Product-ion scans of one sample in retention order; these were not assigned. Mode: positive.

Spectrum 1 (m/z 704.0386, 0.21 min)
214.9189	85
344.8676	44
380.8983	67
474.8176	69
492.8456	70
602.0090	50
644.0079	999
645.0071	230

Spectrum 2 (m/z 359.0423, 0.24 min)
96.9216	60
204.0232	83
232.8979	52
255.0302	74
257.0473	69
269.0481	309
270.0494	38
301.0406	110
315.0577	40
359.0431	999

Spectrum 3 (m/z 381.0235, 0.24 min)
80.9483	227
82.9461	286
160.0333	101
196.8637	107
198.8629	130
199.9899	170
203.0514	999
204.0521	107
323.0125	159
381.0256	649

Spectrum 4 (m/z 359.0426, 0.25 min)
134.0195	20
199.9890	80
204.0224	43
255.0338	52
269.0461	135
287.0555	45
301.0371	70
302.0383	20
315.0548	33
359.0419	999

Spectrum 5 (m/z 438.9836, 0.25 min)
80.9472	85
140.9014	79
198.8636	171
222.8843	46
254.8232	118
256.8230	72
381.0198	198
403.0057	999
404.0102	83
438.9810	57

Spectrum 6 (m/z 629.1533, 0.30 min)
315.0794	125
337.0612	999
338.0649	160
629.1528	82

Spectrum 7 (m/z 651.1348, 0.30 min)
315.0796	999
316.0814	143
337.0623	52
359.0435	579
360.0483	74
403.0070	55
651.1383	288

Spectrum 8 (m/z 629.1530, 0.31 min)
315.0785	116
337.0606	999
338.0636	125
629.1531	64

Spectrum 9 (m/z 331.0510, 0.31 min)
128.0034	47
199.0733	49
203.0454	80
211.0687	45
243.0633	184
269.0430	81
287.0552	117
288.0570	49
305.0619	164
331.0515	999

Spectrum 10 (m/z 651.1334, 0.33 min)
315.0788	999
316.0813	105
359.0430	582
360.0461	69
651.1329	200

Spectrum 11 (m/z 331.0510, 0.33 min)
128.0041	40
144.0982	44
154.0175	43
225.0099	53
225.0552	121
243.0618	55
251.0354	40
287.0544	160
305.0578	129
331.0490	999

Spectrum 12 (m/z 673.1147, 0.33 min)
315.0790	806
316.0829	59
337.0618	534
338.0630	87
360.0427	43
375.0151	53
381.0246	410
403.0025	59
418.9713	50
673.1225	999

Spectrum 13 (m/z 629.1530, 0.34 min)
315.0793	152
337.0605	999
338.0618	119
629.1531	100

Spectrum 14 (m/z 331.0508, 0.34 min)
127.9959	421
181.0687	557
200.0441	441
203.0485	357
225.0567	431
235.1056	421
267.0035	368
269.0416	610
287.0536	999
305.0705	894

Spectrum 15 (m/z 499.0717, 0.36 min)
164.9211	117
203.0533	132
213.0002	82
243.0618	84
269.0467	95
305.0638	234
331.0428	999
349.0574	205
353.0273	171
371.0096	101

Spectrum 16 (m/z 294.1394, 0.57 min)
132.0656	275
132.1003	55
160.0600	999
161.0651	100

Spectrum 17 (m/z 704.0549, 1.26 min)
297.0353	69
563.0085	42
594.8662	47
604.2557	56
644.0107	999
645.0201	164
680.9083	45

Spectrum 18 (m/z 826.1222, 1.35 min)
130.0665	111
188.0707	145
203.0517	192
205.0970	328
622.0272	999
623.0430	192
644.0133	163
647.0734	76
660.5774	86
665.0060	79

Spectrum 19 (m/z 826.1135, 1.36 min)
188.0693	223
203.0525	98
205.0949	344
420.2177	96
535.9233	86
551.0724	82
558.0269	82
622.0264	999
623.0327	109
644.0123	157

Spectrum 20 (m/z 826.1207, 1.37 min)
188.0715	164
205.0976	160
394.9651	60
476.8648	60
522.5719	62
574.2880	65
622.0327	999
623.0392	271
631.0295	60
644.0173	126

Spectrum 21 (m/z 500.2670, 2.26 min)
98.0245	146
357.6867	156
363.1843	170
371.6895	146
372.1813	191
372.6901	146
429.2298	166
440.7786	170
488.9152	153
500.2677	999

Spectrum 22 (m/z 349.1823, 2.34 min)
120.0814	84
199.0361	69
232.9587	91
234.9315	76
262.9871	82
281.9936	71
286.0141	87
297.9601	108
299.0149	112
349.1873	999

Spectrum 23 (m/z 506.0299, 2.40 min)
129.1015	259
159.0921	999
175.1186	284
226.1754	290
283.0473	284
430.2546	234
448.2742	314
459.2456	506
488.3105	388
501.7731	284

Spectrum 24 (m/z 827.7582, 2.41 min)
129.1030	583
135.0062	610
360.9798	527
396.2174	555
492.2128	569
631.6431	597
644.0029	999
672.8279	555
796.8318	791
798.6686	999

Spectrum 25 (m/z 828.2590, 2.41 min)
129.1028	378
212.1061	254
745.1404	243
766.8464	254
770.3877	281
788.4271	259
792.2440	227
805.5196	297
818.2163	286
828.2534	999

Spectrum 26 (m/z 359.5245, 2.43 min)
112.0863	199
120.0815	999
195.1129	142
210.1249	139
211.1055	178
217.0484	127
240.1247	133
255.1636	121
322.1847	398
350.1804	157

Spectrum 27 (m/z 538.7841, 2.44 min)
158.1145	87
198.0589	82
231.0693	103
310.0819	92
485.0042	82
493.3475	139
510.0846	85
536.6180	100
537.0150	77
538.7795	999

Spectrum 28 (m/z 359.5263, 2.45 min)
120.0811	999
175.1187	561
210.1204	611
217.1316	366
254.1600	732
305.1628	546
306.6642	226
322.1848	211
330.6667	217
353.8549	400

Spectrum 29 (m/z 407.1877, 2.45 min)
86.0936	106
131.1023	87
175.1193	52
240.9185	56
271.1136	54
288.1920	75
324.1452	52
349.1788	154
369.0605	59
407.1845	999

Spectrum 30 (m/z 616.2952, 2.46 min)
228.9125	374
229.9237	306
267.9378	539
287.9404	331
443.2359	264
492.9706	264
540.0009	552
554.2720	264
554.5915	282
616.2911	999

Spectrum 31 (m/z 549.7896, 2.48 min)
110.0719	200
140.9810	87
159.0907	87
271.0307	82
296.1466	154
314.9838	87
315.9989	96
324.1454	222
489.0329	91
549.7867	999

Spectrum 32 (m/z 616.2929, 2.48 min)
159.0769	569
188.0623	721
248.9250	638
460.1713	833
516.9646	624
560.9820	749
578.9442	611
609.0071	624
610.2812	611
616.2914	999

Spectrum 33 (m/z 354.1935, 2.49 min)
120.0804	999
121.0835	172
157.0970	153
175.1197	194
210.1248	392
237.1356	161
254.1606	265
321.6710	183
322.1877	134
348.1890	253

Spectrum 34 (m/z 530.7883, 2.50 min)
157.1085	52
237.1339	42
262.1521	63
308.1715	44
314.9879	60
453.7495	41
507.0338	40
522.2712	121
523.2769	80
530.7891	999

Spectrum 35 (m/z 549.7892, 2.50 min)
157.1023	78
201.1264	95
324.1516	93
335.0346	85
404.9654	76
426.2066	88
474.9065	93
487.9246	95
541.2751	102
549.7886	999

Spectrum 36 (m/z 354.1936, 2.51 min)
120.0814	999
162.1110	135
175.1135	236
185.0944	124
210.1252	272
237.1343	111
254.1615	268
305.1538	216
322.1840	189
348.1882	152

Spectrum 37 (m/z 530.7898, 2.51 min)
157.0973	80
217.1348	87
262.1695	87
346.0950	80
351.1362	80
383.1549	80
418.8307	80
444.9724	97
527.9140	101
530.7835	999

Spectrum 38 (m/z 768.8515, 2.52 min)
187.0679	290
274.1029	150
331.1299	145
445.2478	230
460.1784	131
644.0212	134
645.3392	260
759.8369	200
760.3473	150
768.8521	999

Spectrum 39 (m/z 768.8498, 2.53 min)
274.1053	86
313.1076	73
445.2583	119
574.2875	146
645.3147	93
646.3403	81
758.4088	134
759.8496	100
760.3466	84
768.8492	999

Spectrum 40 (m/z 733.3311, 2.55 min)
136.0748	645
182.0800	999
239.0996	458
240.1311	158
440.1810	194
645.3383	246
646.3346	192
715.7714	147
731.0493	169
733.3287	701

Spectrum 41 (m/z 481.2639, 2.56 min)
86.0959	217
226.9156	87
265.2937	101
367.1367	90
375.1252	103
383.1728	90
394.7153	132
399.4005	87
435.1685	82
481.2656	999

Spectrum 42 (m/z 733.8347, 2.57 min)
136.0772	996
145.0609	214
165.0527	217
169.0962	201
182.0814	999
193.0962	240
259.1039	357
673.9101	208
707.3804	224
733.8406	389

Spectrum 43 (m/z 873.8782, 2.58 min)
337.1722	43
341.2174	46
436.1942	46
470.2200	53
504.2704	49
527.2601	103
674.3348	75
746.8614	44
797.1364	45
873.8765	999

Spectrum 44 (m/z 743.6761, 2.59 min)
182.0828	129
214.1150	125
548.7656	182
563.3630	129
656.3035	160
680.8575	125
681.3487	133
738.3497	158
741.1368	131
743.6744	999

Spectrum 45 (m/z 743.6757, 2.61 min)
150.9324	141
563.5904	175
665.5056	188
685.3163	153
737.6635	332
738.0226	157
740.3716	153
740.5267	169
740.7148	157
743.6754	999

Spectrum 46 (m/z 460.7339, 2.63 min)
263.1383	999
264.1428	173
350.1764	69
355.1946	70
369.6848	99
378.2036	102
378.6953	98
424.2286	125
451.7363	61
460.7322	254

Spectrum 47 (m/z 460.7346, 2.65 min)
263.1361	999
264.1411	344
350.1762	209
363.1948	82
369.1889	91
369.6939	100
378.1928	273
378.6984	82
387.2043	110
432.2315	98

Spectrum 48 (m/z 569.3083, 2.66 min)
271.1418	100
280.0886	108
345.7272	90
447.9285	93
503.7576	85
519.1765	95
538.2039	100
540.2490	148
546.8272	95
569.3102	999

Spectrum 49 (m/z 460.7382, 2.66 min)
263.1393	999
264.1401	154
320.6635	128
350.1720	163
355.6832	117
361.6760	146
407.1989	117
451.7298	163
452.2366	122
460.7314	178

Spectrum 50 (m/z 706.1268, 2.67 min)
83.0222	126
428.2531	98
540.8385	88
542.4232	93
568.3287	114
587.3370	98
611.0055	93
629.7074	88
644.0104	999
645.0122	103

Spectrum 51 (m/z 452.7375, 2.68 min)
254.1620	47
263.1387	999
264.1426	145
312.6636	47
347.1933	66
350.1705	74
361.1908	41
370.1967	174
443.7330	102
452.7353	122

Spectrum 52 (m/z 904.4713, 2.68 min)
135.0041	58
205.0959	97
206.0859	61
357.1569	60
376.1768	63
741.6078	58
806.2845	58
888.4384	74
891.6991	69
904.4678	999

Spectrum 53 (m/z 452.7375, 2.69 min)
254.1634	68
263.1396	999
264.1415	295
312.6637	67
321.6684	75
350.1699	88
361.1907	64
370.1978	127
443.7322	72
452.7379	224

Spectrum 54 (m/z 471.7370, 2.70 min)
86.0969	999
132.1001	243
141.0682	218
245.1819	235
266.1997	209
357.1341	209
365.9734	239
453.3464	303
456.7129	307
471.7359	248

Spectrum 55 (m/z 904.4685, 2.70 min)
197.0477	50
261.9627	60
375.1661	122
514.2010	58
644.0093	106
790.5608	52
857.0517	59
857.8284	96
888.4682	96
904.4662	999

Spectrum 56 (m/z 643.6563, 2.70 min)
173.0927	283
173.1286	680
201.1266	999
314.1844	247
318.1110	205
371.9762	241
378.8879	211
477.2395	205
507.2489	217
580.2826	223

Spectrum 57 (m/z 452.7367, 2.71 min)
254.1597	51
263.1380	999
264.1421	97
350.1725	100
361.1942	59
370.1991	110
408.2416	78
435.3286	84
443.7309	52
452.7384	192

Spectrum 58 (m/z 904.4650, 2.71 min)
129.1029	101
213.9927	111
237.1339	94
661.2869	77
801.6328	77
838.1639	81
857.0253	157
868.5902	129
884.8118	79
904.4609	999

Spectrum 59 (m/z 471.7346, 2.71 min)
132.1050	999
226.0765	358
226.9798	368
375.0000	923
448.1973	594
448.6964	349
453.3372	358
455.2581	349
456.6985	698
457.2036	405

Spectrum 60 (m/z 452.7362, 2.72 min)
120.0800	83
254.1632	80
263.1389	999
264.1422	132
321.6702	71
350.1758	101
361.1913	95
361.6962	73
370.2010	82
452.7364	171

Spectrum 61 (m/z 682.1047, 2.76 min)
155.0811	194
263.1353	251
464.2152	175
488.8962	274
528.7501	200
539.5882	497
554.8259	223
577.2706	181
577.7871	261
682.1053	999

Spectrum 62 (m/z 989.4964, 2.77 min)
724.0398	109
813.9224	119
848.6957	122
848.9305	135
849.1869	148
912.9602	130
934.4883	148
960.2916	125
963.9994	111
989.4973	999

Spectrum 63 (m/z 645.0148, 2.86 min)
261.0222	515
390.6632	999
404.9697	403
452.8950	500
454.9597	419
461.9582	644
488.9133	467
539.7867	564
585.1296	451
585.8380	532

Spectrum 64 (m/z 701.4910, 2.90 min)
83.0222	74
186.1344	83
448.9447	58
470.8597	81
580.8057	56
590.0115	53
634.6568	81
644.0155	999
645.0139	139
701.4945	236

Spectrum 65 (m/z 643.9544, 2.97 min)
226.9740	999
343.9823	869
396.9956	891
420.9911	543
532.9597	565
558.8289	760
564.4853	695
605.9825	586
610.3122	826
622.0122	565

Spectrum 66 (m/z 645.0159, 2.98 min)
103.0555	724
320.8182	824
327.0257	949
471.0910	774
480.8642	724
502.8009	724
538.7836	749
566.1219	999
578.2261	999
600.7487	774

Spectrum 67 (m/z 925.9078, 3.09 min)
129.0989	129
153.0996	134
296.1221	112
610.3459	104
615.3431	126
772.3076	115
820.1504	134
862.5922	107
885.6353	112
925.9111	999

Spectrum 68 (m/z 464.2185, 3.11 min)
129.0531	59
271.1046	60
297.1261	238
298.1305	62
332.1718	68
352.2033	70
358.8907	64
366.9196	64
446.1651	60
464.2172	999

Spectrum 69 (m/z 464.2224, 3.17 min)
141.0152	419
160.0777	494
188.8844	419
233.0513	408
286.9478	408
297.1246	999
298.1261	440
347.2032	376
358.0958	516
365.0506	365

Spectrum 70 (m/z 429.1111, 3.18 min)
158.0496	102
191.9531	86
248.8513	78
253.0846	126
259.1061	90
331.0884	90
367.2038	88
383.1310	78
393.1134	88
429.1158	999

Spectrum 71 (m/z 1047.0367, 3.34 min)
204.0878	277
217.0787	426
274.0918	663
292.1046	470
328.2206	554
343.2088	999
1015.1851	296
1037.4584	398
1043.5348	345
1047.0338	526

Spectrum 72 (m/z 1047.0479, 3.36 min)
138.0520	287
186.0748	346
204.0835	579
215.1388	427
217.0796	300
274.0902	808
292.1027	516
328.2241	466
343.2066	999
1047.0487	886

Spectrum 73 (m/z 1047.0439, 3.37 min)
186.0748	256
204.0873	437
215.1400	277
274.0905	654
292.1023	555
328.2205	560
343.2065	999
344.2101	241
427.2916	268
1047.0470	750

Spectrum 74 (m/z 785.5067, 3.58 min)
86.0971	775
120.0799	362
129.1009	999
136.0757	278
159.0899	765
217.0835	559
389.1439	245
730.6976	245
763.2928	252
779.4208	247

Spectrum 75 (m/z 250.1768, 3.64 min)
130.0361	116
144.0346	159
153.0759	111
158.0740	418
170.0718	100
185.0954	542
231.1030	95
232.1026	172
246.0867	100
250.1765	999

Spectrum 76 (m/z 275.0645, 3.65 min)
99.0482	15
168.1465	18
194.1526	15
273.1926	17
275.0651	999

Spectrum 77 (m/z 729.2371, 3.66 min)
269.0462	93
287.0559	47
305.0668	40
323.0797	61
499.1433	310
500.1460	105
517.1539	999
518.1558	313
519.1580	63

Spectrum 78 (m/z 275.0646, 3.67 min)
147.1051	44
153.1923	71
216.0525	27
256.2605	149
257.2748	29
260.8427	29
275.0634	999

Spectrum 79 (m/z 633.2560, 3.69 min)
172.0782	41
255.1061	64
285.1199	70
287.1189	67
299.1405	434
300.1471	96
409.1251	49
427.1421	42
429.1685	122
633.2553	999

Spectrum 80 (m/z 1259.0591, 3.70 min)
248.1214	585
270.1438	454
416.2135	999
440.2191	365
556.2735	401
1235.6881	368
1247.4915	394
1254.5233	394
1255.4998	404
1259.0776	348

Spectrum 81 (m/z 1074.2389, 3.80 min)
86.0968	305
120.0791	828
130.0504	271
136.0752	851
169.0970	286
187.1071	421
270.1412	267
288.1524	999
416.2100	707
1053.6449	254

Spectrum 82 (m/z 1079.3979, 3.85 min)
86.0953	247
120.0769	358
136.0761	283
147.0782	234
248.1252	283
288.1566	999
289.1574	252
416.2164	685
556.2697	250
872.0845	247

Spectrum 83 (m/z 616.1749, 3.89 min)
210.8875	124
331.9521	275
431.1172	124
477.9934	172
536.7808	127
539.9943	130
557.1707	155
558.1607	175
591.5771	127
616.1768	999

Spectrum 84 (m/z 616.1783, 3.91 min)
217.0407	36
269.9339	37
477.9804	46
498.1480	115
499.1568	41
540.0025	90
557.1633	127
558.1575	44
614.1777	43
616.1767	999

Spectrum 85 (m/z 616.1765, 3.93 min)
290.9294	13
331.9466	14
498.1466	64
499.1489	26
555.1669	15
557.1622	152
558.1654	80
559.1730	15
614.1819	64
616.1762	999

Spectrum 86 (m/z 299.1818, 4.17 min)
176.9360	68
219.8979	76
223.1026	85
242.9487	49
253.1728	49
276.0086	61
279.1626	81
282.2774	237
299.1791	999

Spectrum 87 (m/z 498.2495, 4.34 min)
104.1070	178
105.1099	79
184.0728	999
185.0721	57
258.1103	47
437.1980	52
478.3318	88
479.3396	47
496.3401	999

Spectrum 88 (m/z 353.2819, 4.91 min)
77.0069	113
79.0226	104
117.0753	113
131.0880	241
161.0971	143
238.1803	128
267.1129	101
313.2917	372
331.3019	999
349.3167	342

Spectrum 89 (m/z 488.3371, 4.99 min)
97.1053	448
189.1607	512
194.0355	436
211.0921	487
264.2495	525
277.2237	436
308.2201	461
432.3523	500
485.3221	999
486.3309	628

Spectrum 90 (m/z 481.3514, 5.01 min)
279.2345	66
291.2317	112
307.2594	74
339.2521	176
340.2513	81
417.3512	61
465.3623	80
467.3945	68
479.3481	120
481.3490	999

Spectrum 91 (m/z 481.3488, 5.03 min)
255.0907	62
277.2109	77
299.2583	79
308.2658	70
323.2447	62
331.2222	68
339.2516	222
381.3296	72
479.3422	146
481.3475	999

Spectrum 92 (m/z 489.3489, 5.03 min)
143.0990	120
161.0572	93
189.0899	95
389.2840	93
448.9347	93
468.3960	98
471.3396	148
486.3358	123
487.2848	188
487.3399	999

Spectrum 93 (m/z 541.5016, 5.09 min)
136.1253	133
205.1587	121
235.1000	106
281.0970	106
283.2670	121
311.2971	106
366.7027	124
455.4943	130
523.4959	332
541.4974	999

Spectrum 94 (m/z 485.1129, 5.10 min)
131.1012	274
153.1269	446
171.1373	339
181.1199	238
193.0989	268
307.2694	280
418.7520	274
451.3123	387
473.0539	244
485.1156	999

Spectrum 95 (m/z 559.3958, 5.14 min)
161.1371	91
313.1346	91
337.2369	148
417.2458	125
515.2776	114
521.3103	156
522.3882	91
557.3893	356
557.4594	94
559.3984	999

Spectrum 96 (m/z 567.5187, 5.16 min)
106.0501	117
282.2739	110
299.3017	127
309.3204	134
310.3012	123
327.3357	223
368.3519	142
527.3210	121
565.5638	193
567.5170	999

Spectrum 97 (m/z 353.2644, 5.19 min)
113.0777	96
129.0740	95
145.1056	110
157.1096	79
313.2940	184
328.8853	80
329.1677	159
331.3024	164
351.2255	121
353.2671	999

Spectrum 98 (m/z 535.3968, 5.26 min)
339.2502	908
340.2536	247
341.2562	37
533.3818	193
535.3950	999

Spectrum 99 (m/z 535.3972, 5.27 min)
219.1375	38
339.2488	404
340.2496	108
373.2718	21
501.4036	23
519.4065	30
532.3634	24
533.3187	28
533.3810	140
535.3953	999

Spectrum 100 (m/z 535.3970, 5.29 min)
279.2364	70
339.2476	453
340.2536	231
377.2809	68
419.2952	54
483.3779	55
499.3640	60
501.2891	50
533.3824	213
535.3967	999

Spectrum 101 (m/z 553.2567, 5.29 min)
126.0260	151
196.1236	120
263.2054	140
361.2379	319
473.3599	120
517.3524	117
550.6232	538
551.3423	131
551.6370	455
553.2620	999

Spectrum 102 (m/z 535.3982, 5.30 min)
339.2504	449
340.2558	103
379.2825	32
403.3692	26
405.3697	27
501.2964	34
501.3964	47
519.4071	76
533.3878	91
535.3984	999

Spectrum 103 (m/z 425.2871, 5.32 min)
159.1217	83
172.9365	91
261.2540	96
293.2497	96
325.1998	107
351.6664	114
378.3428	140
387.3309	174
423.2382	101
425.2883	999

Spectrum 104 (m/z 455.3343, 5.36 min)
94.0398	42
107.0845	39
150.1435	39
151.1189	42
207.1352	48
283.2702	52
391.3582	116
412.1996	39
436.2972	42
455.3353	999

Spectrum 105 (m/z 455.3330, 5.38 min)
111.1289	110
119.0842	123
177.1609	104
263.2599	120
281.1290	113
289.3432	113
333.9345	120
391.3540	192
419.3521	107
455.3287	999

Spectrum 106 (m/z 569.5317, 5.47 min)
185.0958	132
328.3386	134
341.2558	134
375.3544	150
532.4346	134
535.3273	212
551.5214	219
566.4387	165
567.4509	163
569.5300	999

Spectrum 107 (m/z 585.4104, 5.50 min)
339.2520	56
361.2324	877
362.2352	205
363.2466	70
583.3893	67
585.4120	999

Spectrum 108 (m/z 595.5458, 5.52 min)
203.1305	145
373.1920	106
391.2009	220
392.2019	128
557.4562	184
559.4718	130
577.4761	184
577.5310	126
593.4681	182
595.5505	999

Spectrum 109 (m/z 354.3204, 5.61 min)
77.0045	171
123.1185	118
131.0876	130
135.0811	208
161.0966	120
163.0919	108
313.2909	444
331.3037	999
332.3044	178
354.3169	128

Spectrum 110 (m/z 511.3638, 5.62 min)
123.1080	105
206.9456	135
233.1103	168
243.1437	151
256.2679	215
322.8522	105
341.2816	107
471.3441	102
509.2737	132
511.3609	999

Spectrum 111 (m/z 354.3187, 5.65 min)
77.0067	204
131.0856	132
240.2172	126
295.2884	324
313.2927	342
315.2892	126
331.3012	999
332.3013	515
352.2961	135
354.3221	364

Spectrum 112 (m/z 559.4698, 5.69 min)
95.0869	253
121.1014	180
137.0954	297
281.2505	190
293.2463	297
321.2716	250
521.4326	171
541.4634	367
557.4633	341
559.4780	999

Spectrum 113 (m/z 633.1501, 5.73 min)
225.0557	39
356.0717	38
357.0697	76
371.0978	55
373.1042	108
374.1002	48
473.3651	36
542.6752	60
631.4544	108
633.1504	999

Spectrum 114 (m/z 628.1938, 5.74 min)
223.0646	942
297.0810	340
299.0598	310
341.0203	274
355.0690	780
356.0672	421
371.1006	999
372.1021	482
373.0940	231
445.1129	318

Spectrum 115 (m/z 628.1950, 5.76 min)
140.0682	242
223.0608	383
225.0637	229
281.0490	438
331.1030	999
332.1069	248
343.1023	297
351.2113	229
355.0683	712
371.1013	870

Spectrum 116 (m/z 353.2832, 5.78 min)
75.0264	87
95.0153	51
101.0442	156
111.1150	58
131.0949	85
185.0097	57
313.2933	62
331.3038	124
333.3103	71
353.2845	999

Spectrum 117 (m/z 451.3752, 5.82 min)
109.1017	72
137.1161	67
193.1426	72
196.1381	69
211.1703	67
267.1236	76
289.2889	71
417.3687	94
449.3585	94
451.3761	999

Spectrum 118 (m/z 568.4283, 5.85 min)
121.0994	109
147.1147	120
171.1183	165
197.1308	110
338.2592	163
476.3613	515
477.3657	115
533.4547	114
566.4063	233
568.4277	999

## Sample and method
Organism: Homo sapiens
Mass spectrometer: maXis
Dataset: DrugMetabolism
Keywords: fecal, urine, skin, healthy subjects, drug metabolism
